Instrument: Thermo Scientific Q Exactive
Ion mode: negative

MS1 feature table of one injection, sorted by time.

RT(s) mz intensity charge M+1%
65 695.312 2.6e5 1 37
65 145.971 7.3e4 - -
66 498.930 1.7e5 - -
67 671.107 2.7e5 1 26
67 735.119 8.7e4 - -
67 605.078 5.9e4 - -
68 607.094 4.5e5 1 22
68 543.082 4.2e5 1 16
68 387.097 4.2e5 1 22
68 207.945 2.0e5 - -
68 451.151 1.5e5 - -
68 521.082 1.3e5 - -
68 150.009 1.2e5 - -
68 393.277 1.1e5 - -
68 621.110 1.0e5 - -
68 434.006 8.9e4 - -
68 289.948 8.2e4 - -
68 273.917 6.9e4 - -
68 450.093 3.7e5 1 23
68 376.074 3.4e5 - -
68 389.537 3.0e5 - -
68 420.297 2.2e5 - -
68 524.111 2.2e5 1 48
68 452.072 2.0e5 - -
68 433.066 1.9e5 - -
68 415.306 1.8e5 - -
68 247.170 1.8e5 - -
68 602.089 1.5e5 - -
68 403.306 1.4e5 - -
68 461.291 1.2e5 - -
68 557.097 1.1e5 - -
68 183.984 1.0e5 - -
68 437.290 9.8e4 - -
68 151.006 8.3e4 - -
68 167.020 7.8e4 - -
68 329.155 7.0e4 - -
68 329.270 5.9e4 - -
68 317.072 5.6e4 - -
68 541.066 5.6e4 - -
69 447.064 4.9e5 1 29
